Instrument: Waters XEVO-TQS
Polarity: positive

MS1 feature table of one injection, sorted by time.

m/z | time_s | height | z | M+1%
149.848 | 390 | 3.0e6 | - | -
129.878 | 390 | 2.6e6 | - | -
162.265 | 391 | 3.5e6 | - | -
218.782 | 391 | 3.4e6 | - | -
84.627 | 391 | 3.3e6 | - | -
134.039 | 391 | 3.2e6 | - | -
282.659 | 391 | 3.2e6 | - | -
219.166 | 391 | 2.5e6 | - | -
164.377 | 392 | 3.5e6 | - | -
97.684 | 392 | 3.5e6 | - | -
115.733 | 392 | 3.1e6 | - | -
116.053 | 392 | 2.7e6 | - | -
301.220 | 393 | 3.8e6 | - | -
149.720 | 393 | 3.0e6 | - | -
190.875 | 393 | 3.0e6 | - | -
190.939 | 393 | 2.9e6 | - | -
218.846 | 394 | 3.0e6 | - | -
130.070 | 394 | 2.8e6 | - | -
227.038 | 396 | 3.8e6 | - | -
117.461 | 396 | 3.3e6 | - | -
172.890 | 396 | 3.2e6 | - | -
124.118 | 397 | 3.7e6 | - | -
117.717 | 397 | 3.6e6 | - | -
144.664 | 398 | 3.5e6 | - | -
191.323 | 398 | 3.3e6 | - | -
99.284 | 398 | 3.3e6 | - | -
96.404 | 398 | 3.1e6 | - | -
164.249 | 399 | 3.2e6 | - | -
98.196 | 399 | 2.7e6 | - | -
149.976 | 400 | 3.9e6 | - | -
219.102 | 400 | 3.7e6 | - | -
194.012 | 400 | 2.9e6 | - | -
133.975 | 401 | 3.2e6 | - | -
115.669 | 401 | 3.2e6 | - | -
130.006 | 401 | 3.1e6 | - | -
101.716 | 401 | 2.6e6 | - | -
140.951 | 401 | 2.6e6 | - | -
193.884 | 402 | 3.8e6 | - | -
145.048 | 402 | 3.3e6 | - | -
87.955 | 402 | 3.2e6 | - | -
165.273 | 402 | 3.0e6 | - | -
199.068 | 402 | 3.0e6 | - | -
149.912 | 402 | 2.7e6 | - | -
60.561 | 403 | 4.0e6 | - | -
226.846 | 403 | 3.3e6 | - | -
218.717 | 403 | 3.2e6 | - | -
199.388 | 403 | 3.1e6 | - | -
85.011 | 403 | 3.0e6 | - | -
123.542 | 403 | 2.8e6 | - | -
199.452 | 404 | 3.8e6 | - | -
118.998 | 404 | 3.6e6 | - | -
218.782 | 404 | 3.1e6 | - | -
127.638 | 404 | 3.1e6 | - | -
99.988 | 404 | 3.0e6 | - | -
128.214 | 404 | 2.7e6 | - | -
143.896 | 404 | 2.7e6 | - | -
61.201 | 405 | 4.0e6 | - | -
95.380 | 405 | 3.1e6 | - | -
111.317 | 405 | 2.7e6 | - | -
140.375 | 406 | 4.0e6 | - | -
143.191 | 406 | 3.6e6 | - | -
149.784 | 406 | 3.5e6 | - | -
134.103 | 406 | 3.4e6 | - | -
88.147 | 406 | 3.2e6 | - | -
127.766 | 406 | 3.2e6 | - | -
219.038 | 406 | 3.1e6 | - | -
127.574 | 406 | 3.0e6 | - | -
149.720 | 406 | 3.0e6 | - | -
104.148 | 406 | 2.9e6 | - | -
282.915 | 407 | 3.9e6 | - | -
123.670 | 407 | 3.6e6 | - | -
226.718 | 407 | 3.4e6 | - | -
177.306 | 407 | 3.0e6 | - | -
193.948 | 409 | 3.6e6 | - | -
99.668 | 409 | 2.9e6 | - | -
282.531 | 410 | 3.3e6 | - | -
178.970 | 410 | 3.0e6 | - | -
218.782 | 411 | 3.6e6 | - | -
283.107 | 411 | 3.5e6 | - | -
87.827 | 411 | 3.5e6 | - | -
100.116 | 411 | 3.4e6 | - | -
96.404 | 411 | 3.2e6 | - | -
87.891 | 411 | 3.1e6 | - | -
104.084 | 411 | 2.9e6 | - | -
121.302 | 412 | 3.2e6 | - | -
133.527 | 412 | 2.8e6 | - | -
115.925 | 412 | 2.6e6 | - | -
300.388 | 413 | 3.2e6 | - | -
226.654 | 413 | 3.1e6 | - | -
198.940 | 413 | 2.6e6 | - | -
144.664 | 414 | 3.8e6 | - | -
143.768 | 414 | 2.8e6 | - | -
143.063 | 415 | 3.8e6 | - | -
124.054 | 416 | 3.4e6 | - | -
178.842 | 416 | 2.9e6 | - | -
141.079 | 416 | 2.8e6 | - | -
181.275 | 416 | 2.7e6 | - | -
101.844 | 417 | 3.3e6 | - | -
140.887 | 417 | 3.0e6 | - | -
149.976 | 418 | 3.6e6 | - | -
143.703 | 418 | 2.9e6 | - | -
200.220 | 419 | 3.9e6 | - | -
300.452 | 419 | 3.5e6 | - | -
115.861 | 419 | 3.1e6 | - | -
134.039 | 419 | 3.1e6 | - | -
127.894 | 419 | 3.1e6 | - | -
140.375 | 419 | 2.8e6 | - | -
226.910 | 420 | 3.8e6 | - | -
159.257 | 420 | 3.6e6 | - | -
140.631 | 420 | 3.6e6 | - | -
97.620 | 420 | 3.3e6 | - | -
102.100 | 420 | 3.0e6 | - | -
102.164 | 420 | 3.0e6 | - | -
145.048 | 421 | 3.8e6 | - | -
117.589 | 421 | 3.6e6 | - | -
177.370 | 421 | 3.3e6 | - | -
115.669 | 421 | 3.1e6 | - | -
226.974 | 421 | 3.1e6 | - | -
218.910 | 422 | 3.8e6 | - | -
198.748 | 422 | 3.0e6 | - | -
119.126 | 422 | 2.9e6 | - | -
123.990 | 423 | 3.8e6 | - | -
133.655 | 423 | 2.8e6 | - | -
145.240 | 423 | 2.6e6 | - | -
99.284 | 424 | 3.5e6 | - | -
193.948 | 424 | 3.3e6 | - | -
87.955 | 424 | 3.2e6 | - | -
133.719 | 424 | 3.2e6 | - | -
199.004 | 424 | 3.1e6 | - | -
128.278 | 424 | 3.0e6 | - | -
144.536 | 424 | 2.9e6 | - | -
134.103 | 424 | 2.9e6 | - | -
164.377 | 425 | 3.9e6 | - | -
149.912 | 425 | 3.5e6 | - | -
133.975 | 425 | 3.0e6 | - | -
282.723 | 427 | 4.0e6 | - | -
282.659 | 427 | 3.1e6 | - | -
110.485 | 428 | 3.1e6 | - | -
103.956 | 428 | 2.8e6 | - | -
103.828 | 428 | 2.8e6 | - | -
127.766 | 429 | 3.9e6 | - | -
150.040 | 429 | 3.6e6 | - | -
123.606 | 429 | 3.5e6 | - | -
104.148 | 429 | 3.1e6 | - | -
123.734 | 430 | 3.6e6 | - | -
227.166 | 430 | 3.5e6 | - | -
96.404 | 431 | 3.3e6 | - | -
59.345 | 431 | 3.3e6 | - | -
159.705 | 431 | 3.1e6 | - | -
218.974 | 431 | 3.0e6 | - | -
164.249 | 432 | 3.6e6 | - | -
115.797 | 432 | 3.1e6 | - | -
194.076 | 432 | 3.1e6 | - | -
129.814 | 433 | 3.2e6 | - | -
133.783 | 433 | 3.1e6 | - | -
218.782 | 434 | 3.9e6 | - | -
58.449 | 434 | 3.5e6 | - | -
282.467 | 434 | 3.0e6 | - | -
149.528 | 434 | 3.0e6 | - | -
227.294 | 434 | 2.9e6 | - | -
144.728 | 435 | 4.0e6 | - | -
141.143 | 435 | 3.9e6 | - | -
97.684 | 435 | 3.5e6 | - | -
118.678 | 435 | 2.6e6 | - | -
199.388 | 436 | 3.8e6 | - | -
98.196 | 436 | 3.7e6 | - | -
123.926 | 436 | 3.7e6 | - | -
116.309 | 436 | 3.7e6 | - | -
116.117 | 436 | 3.5e6 | - | -
164.313 | 436 | 3.4e6 | - | -
121.302 | 436 | 3.4e6 | - | -
124.054 | 437 | 3.6e6 | - | -
198.876 | 437 | 3.4e6 | - | -
88.083 | 437 | 3.0e6 | - | -
128.150 | 437 | 2.5e6 | - | -
165.273 | 438 | 3.2e6 | - | -
150.168 | 438 | 3.2e6 | - | -
142.487 | 438 | 2.7e6 | - | -
198.812 | 439 | 3.1e6 | - | -
144.984 | 440 | 3.9e6 | - | -
143.768 | 440 | 3.1e6 | - | -
133.847 | 440 | 3.0e6 | - | -
226.910 | 440 | 2.9e6 | - | -
103.828 | 441 | 3.4e6 | - | -
127.638 | 442 | 3.3e6 | - | -
226.718 | 442 | 3.1e6 | - | -
140.887 | 442 | 3.1e6 | - | -
142.295 | 442 | 2.9e6 | - | -
87.827 | 442 | 2.6e6 | - | -
218.846 | 442 | 2.6e6 | - | -
98.068 | 443 | 3.9e6 | - | -
130.134 | 443 | 2.9e6 | - | -
133.719 | 444 | 3.8e6 | - | -
60.497 | 444 | 3.8e6 | - | -
95.380 | 444 | 3.3e6 | - | -
162.265 | 444 | 3.1e6 | - | -
190.683 | 444 | 2.8e6 | - | -
142.615 | 445 | 3.7e6 | - | -
115.989 | 445 | 3.2e6 | - | -
149.720 | 445 | 3.1e6 | - | -
